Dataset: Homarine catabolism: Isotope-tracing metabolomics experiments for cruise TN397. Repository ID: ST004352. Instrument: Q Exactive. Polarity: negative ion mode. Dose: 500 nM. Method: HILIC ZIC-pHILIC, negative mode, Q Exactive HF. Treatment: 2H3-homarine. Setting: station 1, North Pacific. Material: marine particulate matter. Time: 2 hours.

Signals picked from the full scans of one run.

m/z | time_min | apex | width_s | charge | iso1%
88.003 | 0.08 | 4.1e5 | 4 | - | -
112.003 | 0.08 | 2.8e5 | 3 | - | -
102.019 | 0.08 | 2.2e5 | 3 | - | -
129.055 | 0.08 | 2.1e5 | 4 | - | -
103.003 | 0.08 | 1.4e5 | 3 | - | -
129.018 | 0.08 | 8.3e4 | 8 | - | -
198.023 | 0.08 | 7.8e4 | 10 | - | -
146.035 | 0.10 | 4.3e5 | 3 | - | -
160.051 | 0.10 | 4.3e5 | 3 | - | -
67.029 | 0.10 | 4.2e5 | 4 | - | -
112.039 | 0.10 | 3.7e5 | 4 | - | -
187.062 | 0.10 | 3.7e5 | 3 | - | -
89.013 | 0.10 | 3.5e5 | 3 | - | -
138.066 | 0.10 | 3.3e5 | 4 | - | -
189.078 | 0.10 | 3.3e5 | 3 | - | -
101.035 | 0.10 | 3.2e5 | 4 | - | -
129.030 | 0.10 | 3.1e5 | 4 | - | -
126.030 | 0.10 | 2.9e5 | 5 | - | -
135.055 | 0.10 | 2.9e5 | 3 | - | -
154.061 | 0.10 | 2.9e5 | 4 | - | -
137.046 | 0.10 | 2.8e5 | 3 | - | -
147.030 | 0.10 | 2.6e5 | 3 | - | -
128.034 | 0.10 | 2.5e5 | 5 | - | -
173.046 | 0.10 | 2.4e5 | 3 | - | -
177.078 | 0.10 | 2.3e5 | 4 | - | -
115.014 | 0.10 | 2.2e5 | 4 | - | -
144.056 | 0.10 | 2.0e5 | 4 | - | -
134.894 | 0.10 | 1.9e5 | 15 | - | -
193.073 | 0.10 | 1.9e5 | 3 | - | -
104.024 | 0.10 | 1.9e5 | 3 | - | -
151.062 | 0.10 | 1.8e5 | 6 | - | -
165.041 | 0.10 | 1.8e5 | 3 | - | -
201.078 | 0.10 | 1.8e5 | 3 | - | -
79.029 | 0.10 | 1.7e5 | 3 | - | -
115.050 | 0.10 | 1.7e5 | 4 | - | -
96.032 | 0.10 | 1.5e5 | 6 | - | -
122.024 | 0.10 | 1.3e5 | 8 | - | -
174.067 | 0.10 | 1.2e5 | 6 | - | -
112.014 | 0.10 | 1.2e5 | 5 | - | -
94.040 | 0.10 | 1.2e5 | 18 | - | -
143.035 | 0.10 | 9.7e4 | 5 | - | -
84.044 | 0.10 | 8.2e4 | 7 | - | -
155.035 | 0.10 | 6.5e4 | 6 | - | -
71.024 | 0.10 | 6.5e4 | 4 | - | -
159.067 | 0.11 | 4.2e5 | 4 | - | -
171.067 | 0.11 | 4.1e5 | 4 | - | -
157.051 | 0.11 | 4.0e5 | 4 | - | -
173.083 | 0.11 | 2.0e5 | 3 | - | -
160.062 | 0.11 | 1.4e5 | 4 | - | -
165.078 | 0.11 | 1.3e5 | 5 | - | -
100.985 | 0.11 | 1.1e5 | 11 | - | -
61.017 | 0.13 | 1.9e5 | 11 | - | -
61.027 | 0.13 | 9.5e4 | 32 | - | -
91.021 | 0.14 | 3.9e5 | 31 | - | -
98.966 | 0.14 | 3.0e5 | 14 | - | -
61.004 | 0.14 | 8.6e4 | 10 | - | -
62.984 | 0.16 | 8.5e4 | 9 | - | -
161.913 | 0.18 | 9.6e4 | 7 | - | -
82.953 | 0.18 | 5.5e4 | 7 | - | -
221.155 | 0.18 | 4.2e4 | 10 | - | -
63.991 | 0.21 | 1.4e5 | 9 | - | -
273.077 | 0.21 | 8.4e4 | 11 | - | -
61.006 | 0.25 | 7.9e4 | 10 | - | -
95.975 | 0.25 | 5.5e4 | 46 | - | -
108.045 | 0.25 | 3.8e4 | 11 | - | -
169.051 | 0.27 | 6.4e4 | 10 | - | -
147.056 | 0.27 | 6.1e4 | 7 | - | -
68.024 | 0.27 | 5.9e4 | 19 | - | -
83.043 | 0.27 | 5.3e4 | 14 | - | -
114.935 | 0.27 | 5.1e4 | 9 | - | -
115.014 | 0.27 | 5.1e4 | 5 | - | -
93.019 | 0.27 | 4.4e4 | 16 | - | -
199.073 | 0.29 | 4.4e4 | 8 | - | -
80.024 | 0.30 | 6.0e4 | 8 | - | -
148.112 | 0.30 | 5.2e4 | 12 | - | -
230.105 | 0.30 | 4.8e4 | 7 | - | -
66.017 | 0.30 | 4.2e4 | 7 | - | -
191.057 | 0.30 | 3.9e4 | 13 | - | -
164.046 | 0.32 | 9.5e4 | 10 | - | -
97.003 | 0.32 | 4.8e4 | 10 | - | -
165.041 | 0.32 | 4.4e4 | 10 | - | -
179.057 | 0.32 | 4.4e4 | 6 | - | -
137.071 | 0.32 | 4.3e4 | 8 | - | -
142.040 | 0.33 | 6.9e4 | 8 | - | -
178.073 | 0.33 | 4.1e4 | 6 | - | -
113.060 | 0.35 | 4.0e4 | 5 | - | -
114.934 | 0.36 | 4.6e4 | 15 | - | -
91.039 | 0.38 | 3.9e4 | 17 | - | -
151.050 | 0.44 | 5.7e4 | 16 | - | -
99.044 | 0.44 | 4.0e4 | 8 | - | -
98.035 | 0.45 | 1.5e5 | 6 | - | -
61.003 | 0.45 | 8.3e4 | 9 | - | -
112.051 | 0.45 | 8.1e4 | 9 | - | -
139.062 | 0.45 | 6.5e4 | 14 | - | -
164.057 | 0.45 | 5.6e4 | 5 | - | -
230.105 | 0.45 | 5.2e4 | 11 | - | -
150.030 | 0.45 | 5.1e4 | 24 | - | -
166.062 | 0.47 | 7.2e4 | 9 | - | -
178.062 | 0.47 | 4.9e4 | 12 | - | -
159.030 | 0.47 | 4.5e4 | 10 | - | -
237.089 | 0.50 | 6.2e4 | 6 | - | -
61.004 | 0.50 | 5.4e4 | 5 | - | -
117.045 | 0.51 | 7.2e4 | 56 | - | -
191.057 | 0.53 | 4.8e4 | 14 | - | -
93.019 | 0.53 | 3.9e4 | 7 | - | -
147.055 | 0.53 | 3.7e4 | 7 | - | -
83.043 | 0.54 | 5.8e4 | 6 | - | -
229.084 | 0.54 | 5.7e4 | 11 | - | -
80.024 | 0.54 | 5.2e4 | 14 | - | -
187.073 | 0.54 | 5.1e4 | 28 | - | -
210.078 | 0.56 | 8.8e4 | 18 | - | -
149.083 | 0.56 | 6.1e4 | 29 | - | -
238.128 | 0.56 | 4.8e4 | 13 | - | -
248.766 | 0.56 | 4.7e4 | 8 | - | -
211.912 | 0.56 | 4.2e4 | 10 | - | -
213.089 | 0.57 | 1.2e5 | 20 | - | -
156.056 | 0.57 | 1.0e5 | 28 | - | -
117.019 | 0.57 | 7.7e4 | 16 | - | -
146.054 | 0.57 | 7.1e4 | 24 | - | -
201.089 | 0.57 | 6.8e4 | 11 | - | -
132.039 | 0.57 | 6.4e4 | 15 | - | -
176.057 | 0.57 | 5.9e4 | 15 | - | -
131.043 | 0.57 | 5.5e4 | 7 | - | -
110.071 | 0.57 | 5.4e4 | 27 | - | -
137.071 | 0.57 | 4.6e4 | 11 | - | -
228.089 | 0.59 | 5.5e4 | 11 | - | -
189.089 | 0.62 | 5.4e4 | 13 | - | -
223.074 | 0.62 | 4.0e4 | 15 | - | -
169.051 | 0.65 | 6.0e4 | 16 | - | -
61.027 | 0.67 | 1.0e5 | 16 | - | -
68.024 | 0.68 | 9.9e4 | 26 | - | -
146.046 | 0.68 | 7.4e4 | 25 | - | -
96.019 | 0.68 | 6.9e4 | 23 | - | -
99.055 | 0.68 | 6.7e4 | 9 | - | -
203.093 | 0.68 | 6.7e4 | 4 | - | -
93.019 | 0.68 | 6.2e4 | 22 | - | -
90.970 | 0.68 | 5.5e4 | 8 | - | -
132.019 | 0.68 | 4.3e4 | 11 | - | -
206.046 | 0.68 | 4.0e4 | 7 | - | -
103.029 | 0.68 | 3.8e4 | 6 | - | -
210.059 | 0.70 | 1.8e5 | 20 | - | -
205.159 | 0.70 | 1.5e5 | 129 | - | -
119.060 | 0.70 | 1.4e5 | 19 | - | -
213.089 | 0.70 | 1.2e5 | 8 | - | -
155.036 | 0.71 | 7.0e4 | 61 | - | -
157.011 | 0.71 | 5.5e4 | 6 | - | -
292.192 | 0.71 | 4.5e4 | 13 | - | -
61.037 | 0.74 | 7.6e4 | 15 | - | -
121.059 | 0.77 | 6.7e4 | 33 | - | -
212.018 | 0.77 | 4.6e4 | 33 | - | -
61.003 | 0.79 | 1.3e5 | 9 | - | -
112.985 | 0.79 | 4.8e4 | 35 | - | -
196.063 | 0.82 | 5.7e4 | 24 | - | -
61.027 | 0.83 | 8.4e4 | 8 | - | -
213.089 | 0.83 | 8.4e4 | 5 | - | -
221.155 | 0.83 | 5.9e4 | 29 | - | -
147.056 | 0.83 | 5.6e4 | 6 | - | -
151.051 | 0.83 | 5.4e4 | 31 | - | -
211.073 | 0.83 | 5.2e4 | 11 | - | -
187.073 | 0.83 | 5.0e4 | 19 | - | -
134.071 | 0.85 | 1.6e5 | 8 | - | -
114.935 | 0.85 | 7.2e4 | 26 | - | -
94.004 | 0.85 | 6.4e4 | 8 | - | -
227.105 | 0.85 | 4.9e4 | 4 | - | -
225.089 | 0.86 | 9.6e4 | 9 | - | -
229.084 | 0.88 | 4.6e4 | 9 | - | -
92.049 | 0.89 | 1.1e5 | 13 | - | -
204.089 | 0.89 | 7.7e4 | 29 | - | -
150.030 | 0.89 | 7.2e4 | 26 | - | -
199.073 | 0.89 | 7.1e4 | 20 | - | -
255.100 | 0.89 | 6.8e4 | 11 | - | -
91.039 | 0.89 | 6.3e4 | 27 | - | -
176.082 | 0.89 | 5.9e4 | 5 | - | -
228.089 | 0.89 | 5.7e4 | 23 | - | -
170.047 | 0.89 | 5.5e4 | 12 | - | -
230.105 | 0.89 | 5.4e4 | 10 | - | -
203.093 | 0.89 | 5.3e4 | 9 | - | -
74.993 | 0.91 | 6.0e4 | 29 | - | -
116.034 | 0.91 | 4.9e4 | 16 | - | -
154.061 | 0.91 | 4.5e4 | 6 | - | -
61.027 | 0.92 | 9.6e4 | 9 | - | -
147.030 | 0.92 | 6.3e4 | 10 | - | -
83.043 | 0.92 | 6.1e4 | 17 | - | -
179.057 | 0.92 | 5.3e4 | 10 | - | -
137.071 | 0.92 | 4.0e4 | 15 | - | -
473.283 | 0.94 | 5.2e4 | 23 | - | -
126.066 | 0.94 | 4.3e4 | 16 | - | -
283.637 | 0.96 | 4.6e4 | 43 | - | -
61.002 | 0.97 | 1.4e5 | 5 | - | -
127.039 | 0.97 | 4.6e4 | 7 | - | -
142.040 | 1.00 | 7.0e4 | 52 | - | -
157.051 | 1.02 | 4.0e5 | 12 | - | -
122.035 | 1.02 | 3.9e5 | 10 | - | -
150.066 | 1.02 | 3.6e5 | 50 | - | -
149.046 | 1.02 | 2.5e5 | 5 | - | -
177.078 | 1.02 | 2.3e5 | 51 | - | -
158.046 | 1.02 | 1.2e5 | 20 | - | -
117.020 | 1.02 | 1.2e5 | 7 | - | -
191.093 | 1.02 | 9.2e4 | 16 | - | -
119.035 | 1.02 | 7.0e4 | 57 | - | -
132.019 | 1.02 | 6.1e4 | 8 | - | -
110.071 | 1.02 | 5.6e4 | 20 | - | -
123.030 | 1.02 | 5.1e4 | 14 | - | -
76.003 | 1.03 | 1.2e5 | 15 | - | -
176.082 | 1.03 | 7.0e4 | 18 | - | -
147.030 | 1.03 | 5.6e4 | 9 | - | -
93.028 | 1.03 | 5.2e4 | 27 | - | -
80.011 | 1.03 | 4.9e4 | 5 | - | -
206.046 | 1.03 | 4.5e4 | 8 | - | -
117.091 | 1.05 | 9.4e4 | 75 | - | -
158.072 | 1.05 | 8.1e4 | 23 | - | -
134.054 | 1.05 | 6.3e4 | 9 | - | -
146.054 | 1.05 | 6.2e4 | 12 | - | -
199.062 | 1.05 | 4.4e4 | 7 | - | -
61.004 | 1.06 | 8.5e4 | 7 | - | -
131.043 | 1.08 | 4.8e4 | 14 | - | -
188.057 | 1.09 | 7.0e4 | 57 | - | -
134.046 | 1.09 | 5.2e4 | 27 | - | -
151.039 | 1.09 | 5.1e4 | 18 | - | -
93.000 | 1.12 | 3.8e4 | 12 | - | -
336.328 | 1.14 | 7.2e4 | 91 | - | -
248.766 | 1.14 | 6.9e4 | 18 | - | -
211.912 | 1.14 | 6.5e4 | 16 | - | -
249.178 | 1.14 | 4.2e4 | 15 | - | -
76.987 | 1.15 | 2.9e5 | 5 | - | -
101.060 | 1.15 | 2.4e5 | 82 | - | -
61.027 | 1.15 | 9.9e4 | 13 | - | -
212.236 | 1.15 | 4.3e4 | 9 | - | -
91.039 | 1.17 | 4.9e4 | 17 | - | -
114.935 | 1.18 | 5.4e4 | 9 | - | -
265.148 | 1.24 | 8.2e4 | 12 | - | -
443.089 | 1.24 | 5.9e4 | 8 | - | -
415.058 | 1.24 | 4.4e4 | 12 | - | -
365.061 | 1.26 | 1.5e5 | 10 | - | -
300.939 | 1.26 | 9.3e4 | 6 | - | -
429.073 | 1.26 | 8.9e4 | 9 | - | -
230.105 | 1.26 | 4.8e4 | 16 | - | -
351.045 | 1.27 | 4.2e5 | 7 | 1 | 13
379.077 | 1.27 | 7.4e4 | 8 | - | -
211.073 | 1.27 | 7.3e4 | 16 | - | -
315.064 | 1.29 | 2.8e5 | 6 | 1 | 11
349.202 | 1.29 | 2.2e5 | 11 | - | -
96.044 | 1.29 | 5.4e4 | 11 | - | -
311.169 | 1.29 | 5.2e4 | 34 | - | -
78.918 | 1.29 | 4.3e4 | 5 | - | -
301.048 | 1.31 | 3.9e5 | 6 | 1 | 12
99.044 | 1.31 | 5.6e4 | 10 | - | -
61.043 | 1.31 | 5.2e4 | 14 | - | -
100.003 | 1.31 | 3.9e4 | 6 | - | -
287.033 | 1.32 | 1.8e5 | 5 | - | -
331.059 | 1.32 | 7.5e4 | 6 | - | -
445.212 | 1.32 | 7.4e4 | 9 | - | -
61.005 | 1.34 | 1.1e5 | 7 | - | -
387.170 | 1.34 | 1.0e5 | 7 | - | -
309.171 | 1.34 | 8.5e4 | 8 | - | -
168.989 | 1.34 | 7.8e4 | 4 | - | -
195.066 | 1.34 | 3.9e4 | 5 | - | -
251.051 | 1.35 | 7.5e4 | 5 | - | -
239.129 | 1.35 | 6.2e4 | 8 | - | -
213.186 | 1.35 | 5.8e4 | 8 | - | -
221.155 | 1.35 | 5.8e4 | 26 | - | -
293.176 | 1.37 | 2.9e5 | 11 | 1 | 20
227.202 | 1.37 | 1.6e5 | 12 | - | -
269.213 | 1.37 | 1.6e5 | 11 | - | -
335.187 | 1.37 | 1.0e5 | 16 | - | -
313.181 | 1.37 | 9.9e4 | 11 | - | -
129.030 | 1.37 | 5.3e4 | 17 | - | -
114.935 | 1.38 | 7.5e4 | 13 | - | -
285.114 | 1.38 | 5.0e4 | 5 | - | -
185.154 | 1.40 | 1.5e5 | 7 | - | -
142.040 | 1.40 | 1.2e5 | 5 | - | -
119.035 | 1.40 | 9.4e4 | 34 | - | -
155.035 | 1.40 | 7.4e4 | 7 | - | -
207.066 | 1.40 | 6.3e4 | 5 | - | -
225.186 | 1.40 | 6.2e4 | 11 | - | -
351.182 | 1.40 | 5.5e4 | 10 | - | -
255.197 | 1.40 | 5.4e4 | 7 | - | -
137.071 | 1.40 | 5.2e4 | 14 | - | -
241.145 | 1.40 | 5.1e4 | 6 | - | -
319.192 | 1.40 | 4.9e4 | 6 | - | -
315.197 | 1.40 | 4.9e4 | 5 | - | -
179.071 | 1.41 | 2.3e5 | 6 | - | -
329.128 | 1.41 | 1.3e5 | 6 | - | -
171.009 | 1.41 | 1.2e5 | 5 | - | -
203.013 | 1.41 | 1.2e5 | 5 | - | -
183.067 | 1.41 | 9.4e4 | 6 | - | -
401.088 | 1.41 | 8.7e4 | 12 | - | -
139.017 | 1.41 | 8.4e4 | 5 | - | -
196.062 | 1.41 | 7.1e4 | 17 | - | -
169.051 | 1.41 | 6.0e4 | 29 | - | -
201.089 | 1.41 | 4.5e4 | 16 | - | -
93.000 | 1.41 | 4.3e4 | 7 | - | -
139.062 | 1.41 | 4.2e4 | 6 | - | -
162.982 | 1.43 | 4.3e5 | 5 | - | -
144.056 | 1.43 | 2.2e5 | 6 | - | -
173.083 | 1.43 | 2.0e5 | 8 | - | -
118.992 | 1.43 | 1.4e5 | 4 | - | -
158.046 | 1.43 | 1.2e5 | 19 | - | -
137.046 | 1.43 | 1.1e5 | 3 | - | -
117.020 | 1.43 | 1.1e5 | 8 | - | -
119.010 | 1.43 | 1.1e5 | 4 | - | -
210.078 | 1.43 | 8.7e4 | 13 | - | -
147.030 | 1.43 | 8.4e4 | 4 | - | -
187.133 | 1.43 | 7.9e4 | 10 | - | -
146.054 | 1.43 | 6.7e4 | 6 | - | -
112.039 | 1.43 | 6.6e4 | 6 | - | -
329.139 | 1.43 | 6.5e4 | 10 | - | -
112.051 | 1.43 | 6.4e4 | 6 | - | -
176.094 | 1.43 | 6.3e4 | 5 | - | -
285.207 | 1.43 | 6.1e4 | 9 | - | -
93.020 | 1.43 | 5.6e4 | 7 | - | -
211.074 | 1.43 | 5.4e4 | 20 | - | -
80.024 | 1.43 | 5.4e4 | 13 | - | -
152.082 | 1.43 | 5.2e4 | 7 | - | -
157.011 | 1.43 | 5.0e4 | 6 | - | -
172.070 | 1.43 | 4.6e4 | 4 | - | -
100.003 | 1.43 | 4.5e4 | 5 | - | -
147.067 | 1.44 | 4.4e5 | 8 | - | -
138.066 | 1.44 | 3.1e5 | 7 | - | -
116.024 | 1.44 | 2.5e5 | 8 | - | -
108.019 | 1.44 | 2.4e5 | 6 | - | -
146.071 | 1.44 | 2.4e5 | 6 | - | -
149.046 | 1.44 | 2.2e5 | 7 | - | -
161.083 | 1.44 | 1.7e5 | 7 | - | -
104.024 | 1.44 | 1.5e5 | 9 | - | -
187.062 | 1.44 | 1.3e5 | 6 | - | -
202.073 | 1.44 | 1.3e5 | 12 | - | -
94.004 | 1.44 | 1.0e5 | 4 | - | -
138.030 | 1.44 | 9.8e4 | 43 | - | -
331.192 | 1.44 | 8.5e4 | 17 | - | -
146.046 | 1.44 | 7.8e4 | 5 | - | -
239.140 | 1.44 | 7.1e4 | 71 | - | -
241.181 | 1.44 | 7.0e4 | 6 | - | -
164.046 | 1.44 | 7.0e4 | 6 | - | -
97.003 | 1.44 | 6.9e4 | 5 | - | -
125.071 | 1.44 | 6.4e4 | 20 | - | -
176.057 | 1.44 | 6.4e4 | 8 | - | -
99.055 | 1.44 | 6.2e4 | 19 | - | -
151.051 | 1.44 | 5.7e4 | 9 | - | -
228.089 | 1.44 | 5.2e4 | 5 | - | -
317.176 | 1.44 | 5.2e4 | 8 | - | -
227.105 | 1.44 | 4.1e4 | 9 | - | -
225.113 | 1.46 | 1.0e5 | 7 | - | -
61.003 | 1.46 | 9.5e4 | 17 | - | -
313.145 | 1.46 | 9.2e4 | 11 | - | -
213.149 | 1.46 | 9.0e4 | 11 | - | -
347.187 | 1.46 | 7.5e4 | 15 | - | -
265.108 | 1.46 | 5.6e4 | 13 | - | -
173.118 | 1.47 | 1.9e5 | 7 | - | -
349.166 | 1.47 | 9.2e4 | 13 | - | -
329.176 | 1.47 | 8.9e4 | 20 | - | -
182.047 | 1.47 | 4.5e4 | 10 | - | -
221.082 | 1.49 | 2.2e5 | 7 | - | -
173.005 | 1.50 | 2.4e5 | 7 | - | -
214.080 | 1.50 | 1.6e5 | 21 | - | -
108.056 | 1.52 | 2.8e5 | 5 | - | -
199.097 | 1.52 | 2.1e5 | 6 | - | -
119.024 | 1.52 | 1.7e5 | 6 | - | -
120.019 | 1.52 | 1.7e5 | 5 | - | -
148.062 | 1.52 | 1.6e5 | 13 | - | -
184.062 | 1.52 | 1.5e5 | 5 | - | -
174.067 | 1.52 | 1.1e5 | 18 | - | -
188.057 | 1.52 | 9.7e4 | 12 | - | -
177.091 | 1.52 | 9.3e4 | 6 | - | -
129.015 | 1.52 | 9.0e4 | 5 | - | -
178.062 | 1.52 | 8.6e4 | 11 | - | -
149.082 | 1.52 | 8.6e4 | 9 | - | -
110.071 | 1.52 | 7.7e4 | 6 | - | -
187.073 | 1.52 | 6.8e4 | 19 | - | -
199.134 | 1.52 | 6.7e4 | 9 | - | -
143.035 | 1.52 | 6.2e4 | 14 | - | -
238.128 | 1.52 | 4.8e4 | 10 | - | -
108.044 | 1.52 | 4.8e4 | 12 | - | -
134.055 | 1.52 | 4.5e4 | 5 | - | -
212.133 | 1.52 | 4.3e4 | 7 | - | -
172.062 | 1.54 | 2.3e5 | 11 | - | -
271.086 | 1.54 | 1.0e5 | 4 | - | -
225.007 | 1.54 | 8.4e4 | 4 | - | -
93.000 | 1.54 | 4.6e4 | 5 | - | -
61.998 | 1.55 | 1.4e5 | 187 | - | -
283.638 | 1.55 | 5.8e4 | 22 | - | -
333.208 | 1.55 | 5.8e4 | 14 | - | -
212.018 | 1.55 | 5.6e4 | 12 | - | -
229.084 | 1.55 | 4.9e4 | 7 | - | -
221.155 | 1.55 | 3.9e4 | 8 | - | -
173.023 | 1.57 | 2.8e5 | 6 | - | -
256.236 | 1.57 | 1.3e5 | 265 | - | -
159.102 | 1.57 | 8.2e4 | 10 | - | -
74.993 | 1.57 | 4.9e4 | 10 | - | -
227.001 | 1.57 | 4.8e4 | 11 | - | -
148.112 | 1.57 | 4.4e4 | 18 | - | -
311.187 | 1.58 | 1.9e5 | 7 | - | -
179.034 | 1.60 | 1.8e5 | 7 | - | -
114.935 | 1.60 | 5.3e4 | 6 | - | -
163.076 | 1.61 | 9.0e4 | 11 | - | -
143.071 | 1.61 | 5.8e4 | 8 | - | -
89.013 | 1.63 | 2.2e5 | 18 | - | -
185.082 | 1.63 | 2.1e5 | 7 | - | -
214.968 | 1.63 | 2.0e5 | 5 | - | -
419.208 | 1.63 | 1.2e5 | 12 | - | -
